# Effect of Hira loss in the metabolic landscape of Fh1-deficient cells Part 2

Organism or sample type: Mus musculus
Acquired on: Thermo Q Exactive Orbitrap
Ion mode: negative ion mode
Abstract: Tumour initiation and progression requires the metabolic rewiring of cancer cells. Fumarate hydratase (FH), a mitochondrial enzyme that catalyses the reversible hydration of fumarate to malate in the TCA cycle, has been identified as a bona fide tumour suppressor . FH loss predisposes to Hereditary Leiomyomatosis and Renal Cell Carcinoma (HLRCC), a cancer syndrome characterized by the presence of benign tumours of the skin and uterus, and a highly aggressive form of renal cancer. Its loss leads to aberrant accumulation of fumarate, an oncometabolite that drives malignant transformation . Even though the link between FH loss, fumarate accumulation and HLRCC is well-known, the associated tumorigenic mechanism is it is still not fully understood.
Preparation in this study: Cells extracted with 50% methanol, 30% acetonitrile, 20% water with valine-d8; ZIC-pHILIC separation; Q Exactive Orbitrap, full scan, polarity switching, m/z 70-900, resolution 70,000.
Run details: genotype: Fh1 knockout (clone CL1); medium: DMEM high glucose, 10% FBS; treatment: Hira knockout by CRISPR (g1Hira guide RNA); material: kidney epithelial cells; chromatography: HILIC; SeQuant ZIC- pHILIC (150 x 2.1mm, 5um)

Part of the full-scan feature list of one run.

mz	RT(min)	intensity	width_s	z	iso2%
190.018	11.57	3.6e6	15	-	-
362.032	11.61	1.8e6	7	1	5
175.025	11.65	2.5e6	9	1	-
478.091	11.65	1.7e6	10	1	-
171.006	11.71	2.2e7	11	1	-
233.078	11.71	4.7e6	9	1	-
203.067	11.71	4.6e6	9	1	-
229.083	11.71	4.5e6	7	1	-
167.997	11.71	2.2e6	9	-	-
351.070	11.71	2.1e6	9	1	-
132.030	11.71	1.6e6	9	-	-
146.046	11.73	2.6e6	9	1	-
145.062	11.73	2.4e6	9	-	-
96.970	11.75	1.1e7	4	-	-
215.033	11.75	8.0e6	6	1	32
323.029	11.75	7.6e6	7	1	2
367.105	11.75	6.2e6	7	1	3
271.105	11.75	4.3e6	6	1	-
328.059	11.75	1.9e6	9	1	-
193.035	11.75	1.6e6	9	-	-
366.109	11.75	1.5e6	7	-	-
179.056	11.78	1.0e8	10	1	1
359.120	11.78	1.8e7	7	1	3
258.038	11.78	4.7e6	7	1	-
294.050	11.78	4.2e6	6	1	-
161.046	11.78	3.3e6	10	1	-
274.105	11.78	1.4e6	15	1	-
117.019	11.80	9.0e7	11	1	1
277.033	11.80	4.2e6	9	1	-
313.045	11.80	3.9e6	6	1	-
118.023	11.80	3.9e6	5	1	-
476.075	11.80	3.8e6	6	1	-
73.030	11.80	2.9e6	11	1	-
99.009	11.80	2.0e6	11	1	-
168.991	11.82	3.1e7	7	1	-
96.970	11.82	2.5e7	6	-	-
392.566	11.82	8.4e6	7	2	-
147.030	11.82	4.7e6	12	1	-
349.055	11.82	2.4e6	7	1	-
246.968	11.82	2.0e6	7	-	-
78.959	11.82	1.8e6	9	-	-
338.989	11.84	2.6e7	6	1	2
302.534	11.84	3.0e6	12	-	-
628.057	11.84	2.0e6	15	1	6
341.005	11.84	1.7e6	6	-	-
89.025	11.84	1.6e6	10	1	-
210.029	11.86	4.7e6	12	1	-
91.022	11.86	2.6e6	20	-	-
606.075	11.88	1.2e8	10	1	5
93.035	11.88	1.8e6	19	-	-
101.024	12.00	4.6e6	10	1	-
613.141	12.00	2.7e6	9	1	6
145.014	12.02	1.5e7	9	1	1
229.012	12.04	4.5e6	8	1	1
426.023	12.07	4.6e6	23	1	2
96.970	12.09	6.7e7	4	-	-
115.077	12.09	2.6e6	52	-	-
326.989	12.09	2.0e6	5	-	-
93.035	12.09	1.8e6	36	-	-
78.957	12.13	1.6e6	9	-	-
414.846	12.15	2.4e6	32	-	-
96.960	12.15	1.8e6	10	-	-
333.059	12.17	5.5e6	12	1	-
96.966	12.17	3.5e6	6	-	-
96.973	12.17	3.4e6	12	1	-
334.880	12.17	1.5e6	18	-	-
96.974	12.17	1.5e6	12	1	-
194.946	12.19	4.4e8	11	1	2
176.936	12.19	2.2e8	12	1	1
292.923	12.19	1.5e8	11	1	2
78.959	12.19	4.3e7	5	-	-
390.901	12.19	3.3e7	9	1	4
488.877	12.19	1.0e7	9	-	-
158.925	12.19	8.3e6	12	-	-
586.854	12.19	5.3e6	9	-	-
684.831	12.19	2.3e6	10	-	-
96.970	12.21	5.1e8	11	1	1
782.808	12.21	1.4e6	10	-	-
254.913	12.23	1.5e6	15	-	-
314.905	12.23	1.4e6	34	-	-
71.014	12.32	1.9e6	4	-	-
133.014	12.36	2.8e7	11	1	1
96.960	12.38	1.6e6	9	-	-
115.004	12.40	1.9e8	10	1	1
71.014	12.40	9.6e6	10	1	-
212.981	12.40	3.7e6	10	1	-
512.823	12.40	3.1e6	34	-	-
231.015	12.40	2.2e6	8	1	-
259.022	12.42	2.6e6	22	1	-
89.024	12.42	1.7e6	36	-	-
357.000	12.44	1.8e6	22	-	-
96.970	12.49	1.1e8	15	-	-
115.076	12.51	2.8e6	28	-	-
101.061	12.53	7.7e6	58	-	-
117.019	12.53	1.8e6	9	-	-
412.882	12.53	1.6e6	35	-	-
128.035	12.55	3.4e6	225	-	-
93.035	12.55	1.7e6	8	-	-
71.014	12.55	1.7e6	8	-	-
96.960	12.59	2.6e6	19	-	-
168.991	12.63	1.0e7	13	1	-
266.968	12.63	3.4e6	11	1	2
91.022	12.65	2.6e6	24	1	-
117.019	12.70	1.5e6	15	1	-
289.116	12.72	2.4e7	9	1	1
387.093	12.72	4.6e6	9	1	3
282.020	12.74	1.4e6	9	1	-
565.048	12.76	4.3e7	10	1	5
93.035	12.78	1.7e6	45	-	-
89.024	12.82	1.6e6	25	-	-
78.959	12.86	2.6e6	4	-	-
117.020	12.88	1.5e6	8	-	-
402.995	12.90	4.6e6	19	1	3
505.988	12.93	4.8e7	14	1	3
96.970	12.93	2.5e7	11	-	-
603.966	12.93	2.7e6	18	1	5
527.957	12.93	2.4e6	18	1	16
78.959	12.93	2.3e6	8	-	-
426.023	12.93	2.0e6	15	1	-
96.960	12.97	3.8e6	18	-	-
259.022	13.01	1.1e7	9	1	2
357.000	13.01	4.3e6	10	1	3
216.981	13.03	1.3e6	11	1	5
89.024	13.05	1.5e6	20	1	-
96.970	13.07	1.8e7	5	-	-
168.981	13.09	1.0e7	10	1	4
89.025	13.09	1.5e6	9	-	-
115.076	13.18	2.7e6	39	-	-
96.970	13.22	1.8e7	6	-	-
196.895	13.22	6.2e6	5	-	-
282.963	13.28	1.7e6	16	1	4
96.970	13.30	1.4e7	6	-	-
184.986	13.30	7.8e6	25	1	2
236.023	13.32	2.3e7	9	1	4
305.069	13.35	2.3e6	9	2	-
89.024	13.35	1.4e6	11	-	-
611.145	13.37	6.6e6	9	1	10
138.971	13.43	1.6e6	9	-	-
334.958	13.49	6.0e6	6	1	3
266.900	13.49	2.0e6	10	-	-
166.975	13.51	1.1e7	9	1	-
78.959	13.51	2.1e6	15	-	-
261.073	13.51	1.9e6	8	1	-
93.035	13.51	1.7e6	10	-	-
96.960	13.53	4.5e7	5	-	-
264.943	13.53	2.5e7	9	1	4
176.926	13.53	2.5e6	9	-	-
194.927	13.58	2.7e7	9	1	9
216.909	13.58	1.9e6	8	-	-
89.024	13.58	1.4e6	24	-	-
96.960	13.60	4.9e7	8	1	5
96.970	13.64	9.0e6	6	-	-
173.009	13.64	2.3e6	9	1	-
93.035	13.64	1.7e6	9	-	-
101.061	13.68	7.6e6	47	-	-
194.937	13.68	2.7e6	28	-	-
282.953	13.68	2.2e6	30	1	5
482.962	13.72	1.7e7	16	1	3
93.035	13.81	1.7e6	19	-	-
91.022	13.87	2.6e6	112	-	-
89.024	13.91	1.4e6	8	-	-
194.946	13.96	2.4e6	44	-	-
96.970	14.06	8.0e6	48	-	-
481.978	14.08	2.6e6	21	1	3
462.067	14.08	2.1e6	9	1	3
230.530	14.08	1.7e6	9	2	-
422.088	14.15	1.7e7	9	1	3
93.035	14.15	1.7e6	13	-	-
191.020	14.17	2.1e7	31	1	1
89.025	14.19	1.4e6	29	-	-
338.989	14.27	3.5e6	47	1	3
101.061	14.38	7.3e6	35	1	-
579.028	14.40	2.3e7	10	1	5
93.035	14.48	1.7e6	13	-	-
237.008	14.48	1.4e6	9	1	4
89.025	14.48	1.3e6	18	-	-
521.984	14.61	2.0e6	29	1	4
196.895	14.67	3.6e6	32	-	-
453.067	14.69	5.1e6	9	1	3
226.030	14.69	3.6e6	9	2	-
551.044	14.69	1.5e6	9	1	6
93.035	14.84	1.6e6	57	-	-
101.061	14.86	7.0e6	15	-	-
96.970	14.88	5.2e6	9	-	-
91.022	15.20	2.4e6	15	-	-
306.077	15.20	2.0e6	17	1	4
145.098	15.22	8.0e6	9	1	-
96.970	15.33	4.5e6	21	-	-
101.061	15.54	6.9e6	16	-	-
173.104	15.65	1.2e7	14	1	-
131.083	15.65	1.4e6	9	1	-
93.035	15.69	1.6e6	18	-	-
101.061	15.71	6.8e6	24	1	-
96.970	15.73	3.8e6	14	-	-
91.022	15.73	2.5e6	15	-	-
91.022	15.88	2.4e6	11	-	-
101.061	16.13	6.8e6	19	-	-
96.970	16.13	3.5e6	8	-	-
93.035	16.13	1.6e6	13	-	-
96.970	16.22	3.4e6	6	-	-
96.970	16.37	3.2e6	17	-	-
101.061	16.41	6.9e6	24	1	-
91.022	16.41	2.4e6	24	-	-
115.077	16.43	2.6e6	102	-	-
93.035	16.43	1.6e6	184	-	-
91.022	16.58	2.4e6	13	-	-
96.970	16.78	2.8e6	5	-	-
116.929	16.80	1.9e6	8	-	-
101.061	16.84	6.4e6	8	-	-
91.022	16.93	2.4e6	15	-	-
101.061	16.97	6.5e6	5	-	-
91.022	17.01	2.4e6	4	-	-
101.061	17.12	6.8e6	19	-	-
91.022	17.58	2.4e6	45	-	-
101.061	17.61	6.9e6	10	1	-
80.012	17.63	3.1e6	4	-	-
96.988	17.71	3.4e6	6	-	-
164.978	17.71	1.6e6	26	-	-
101.061	17.75	5.9e6	17	-	-
164.964	17.77	1.7e6	24	-	-
122.968	17.79	5.2e7	25	-	-
229.935	17.79	4.8e6	21	-	-
356.905	17.79	3.7e6	20	1	-
825.731	17.79	3.3e6	16	1	-
362.892	17.79	2.8e6	19	-	-
124.002	17.79	2.7e6	25	-	-
336.902	17.79	2.6e6	20	-	-
230.936	17.79	2.5e6	22	-	-
613.299	17.79	2.4e6	15	-	-
482.872	17.79	2.2e6	19	-	-
633.295	17.79	1.4e6	16	2	-
718.762	17.81	1.6e7	16	1	4
652.790	17.81	5.0e6	17	1	90
877.710	17.81	2.8e6	14	1	-
348.888	17.81	2.1e6	17	-	-
189.943	17.81	2.1e6	22	-	-
546.826	17.83	2.1e7	17	1	6
272.922	17.83	1.8e7	22	-	-
206.950	17.83	1.6e7	22	1	-
559.815	17.83	1.4e7	15	1	-
665.780	17.83	1.1e7	15	1	-
632.793	17.83	7.7e6	15	1	-
685.775	17.83	7.4e6	15	1	-
277.925	17.83	7.2e6	19	-	-
171.960	17.83	6.5e6	24	-	-
401.370	17.83	4.7e6	17	1	-
343.897	17.83	4.2e6	17	-	-
96.988	17.83	3.9e6	14	-	-
844.724	17.83	3.7e6	14	1	-
256.927	17.83	3.2e6	22	-	-
190.955	17.83	2.6e6	22	-	-
696.780	17.83	2.4e6	15	-	-
758.753	17.83	2.3e6	16	1	77
707.771	17.83	2.2e6	14	-	-
402.885	17.83	2.0e6	19	-	-
449.862	17.83	1.9e6	17	-	-
468.856	17.83	1.8e6	16	-	-
897.706	17.83	1.7e6	14	1	-
237.932	17.83	1.7e6	21	-	-
719.264	17.83	1.7e6	12	2	-
643.798	17.83	1.6e6	15	-	-
749.763	17.83	1.6e6	15	-	-
408.884	17.83	1.5e6	17	-	-
489.854	17.83	1.5e6	12	-	-
825.229	17.83	1.4e6	7	-	-
228.932	17.85	1.9e8	22	-	-
400.868	17.85	1.7e8	19	1	2
162.960	17.85	1.6e8	22	1	-
334.897	17.85	1.4e8	20	1	-
440.861	17.85	5.4e7	19	1	3
367.883	17.85	4.7e7	17	1	-
612.798	17.85	4.5e7	17	1	3
506.833	17.85	4.0e7	17	1	3
268.925	17.85	3.7e7	20	1	-
824.727	17.85	3.0e7	16	-	-
80.012	17.85	9.4e6	7	-	-
738.758	17.85	6.9e6	15	1	-
771.745	17.85	6.3e6	14	1	-
270.943	17.85	5.4e6	21	-	-
453.851	17.85	4.4e6	16	1	-
310.935	17.85	4.2e6	20	-	-
376.907	17.85	4.2e6	20	-	-
791.741	17.85	4.2e6	14	1	-
416.900	17.85	3.3e6	20	-	-
296.920	17.85	2.8e6	20	-	-
686.277	17.85	1.5e6	11	-	-
294.904	17.88	1.3e8	20	1	2
347.886	17.88	5.1e7	17	-	-
484.851	17.88	1.3e7	19	-	-
579.810	17.88	6.6e6	15	1	-
378.887	17.88	5.7e6	20	1	-
202.953	17.88	4.9e6	21	-	-
314.901	17.88	4.6e6	17	-	-
802.744	17.88	3.5e6	14	1	-
389.878	17.88	2.8e6	16	-	-
526.828	17.88	2.7e6	15	-	-
601.807	17.88	2.6e6	15	-	-
560.317	17.88	2.4e6	14	2	-
666.282	17.88	2.0e6	12	2	-
780.763	17.88	1.6e6	12	-	-
813.736	17.88	1.5e6	16	-	-
866.720	17.88	1.4e6	14	-	-
188.939	17.90	9.1e7	22	-	-
100.986	17.90	8.1e7	26	-	-
166.957	17.90	5.7e7	25	-	-
144.976	17.90	3.2e7	21	1	-
312.915	17.90	1.8e7	20	-	-
348.388	17.90	4.7e6	19	-	-
368.384	17.90	4.3e6	16	2	-
145.984	17.90	3.8e6	25	-	-
590.816	17.90	3.7e6	17	-	-
246.943	17.90	1.7e6	21	-	-
674.799	17.90	1.4e6	14	-	-
295.406	17.90	1.4e6	17	-	-
184.968	17.92	2.7e7	25	1	2
140.978	17.92	1.0e7	25	-	-
204.971	17.92	3.8e6	24	1	-
80.012	17.96	9.2e6	11	-	-
408.856	18.00	7.5e6	6	-	-
840.701	18.00	3.7e6	6	-	-
620.785	18.00	1.6e6	6	-	-
567.802	18.00	1.5e6	6	-	-
456.835	18.02	9.5e6	6	1	7
522.807	18.02	8.1e6	6	1	7
628.771	18.02	6.0e6	6	1	9
355.873	18.02	6.0e6	6	1	-
375.870	18.02	5.1e6	6	1	-
562.799	18.02	4.6e6	6	1	10
734.736	18.02	2.7e6	6	-	-
416.843	18.04	2.5e7	8	1	5
350.871	18.04	2.3e7	8	1	6
500.825	18.04	4.1e6	6	1	8
644.745	18.04	3.1e6	6	1	-
363.860	18.04	2.8e6	6	1	-
856.674	18.04	2.0e6	5	-	-
394.861	18.04	1.7e6	8	-	-
383.857	18.04	1.7e6	5	-	-
750.709	18.04	1.6e6	6	-	-
72.970	18.04	1.4e6	4	-	-
372.878	18.04	1.4e6	8	-	-
244.906	18.06	4.2e7	9	1	7
310.878	18.06	3.2e7	9	1	6
288.896	18.06	5.8e6	9	1	7
538.781	18.06	5.4e6	6	1	14
472.809	18.06	4.7e6	8	-	-
516.799	18.06	2.9e6	6	-	-
578.773	18.06	2.4e6	6	-	-
424.830	18.06	2.0e6	6	-	-
660.719	18.06	1.5e6	6	-	-
371.847	18.06	1.5e6	6	-	-
204.913	18.08	4.8e7	13	1	7
178.934	18.08	2.0e7	13	-	-
366.844	18.08	1.3e7	9	1	12
432.816	18.08	1.3e7	8	1	12
95.986	18.08	6.0e6	6	-	-
554.755	18.08	3.4e6	9	1	22
488.783	18.08	2.7e6	7	-	-
410.835	18.08	2.0e6	9	-	-
594.748	18.08	1.4e6	8	-	-
222.924	18.08	1.4e6	13	-	-
326.852	18.11	1.9e7	9	1	13
138.942	18.11	1.4e7	14	-	-
448.790	18.11	8.0e6	9	1	20
304.870	18.11	5.0e6	11	1	14
200.942	18.11	4.8e6	15	-	-
532.773	18.11	2.5e6	7	1	22
570.729	18.11	2.2e6	7	-	-
388.853	18.11	1.8e6	10	-	-
260.880	18.13	2.4e7	11	1	14
182.931	18.13	2.0e7	14	1	8
382.819	18.13	6.7e6	9	1	19
464.764	18.13	4.0e6	10	1	33
548.747	18.13	2.1e6	9	1	31
426.808	18.13	2.0e6	9	-	-
282.888	18.13	1.8e6	11	-	-
504.757	18.13	1.5e6	9	-	-
220.887	18.15	3.7e7	11	1	14
160.949	18.15	1.8e7	15	1	7
342.826	18.15	1.0e7	10	1	22
276.854	18.15	8.9e6	10	1	21
72.970	18.15	4.6e6	15	-	-
358.800	18.15	3.2e6	9	-	-
398.792	18.15	2.9e6	9	1	31
194.908	18.15	2.4e6	11	-	-
404.826	18.15	2.3e6	10	-	-
420.801	18.15	1.6e6	10	-	-
442.782	18.15	1.5e6	9	-	-
116.960	18.17	3.0e7	16	1	7
139.976	18.17	1.2e7	16	-	-
236.861	18.17	9.8e6	10	1	22
198.905	18.17	7.9e6	11	1	15
95.986	18.17	7.5e6	11	-	-
320.844	18.17	5.1e6	10	1	19
154.915	18.17	2.8e6	11	-	-
336.818	18.17	1.8e6	10	-	-
480.738	18.17	1.5e6	9	-	-
80.012	18.21	2.8e6	15	-	-
91.022	18.29	2.4e6	16	-	-
101.061	18.38	6.6e6	28	-	-
101.061	18.46	6.6e6	5	-	-
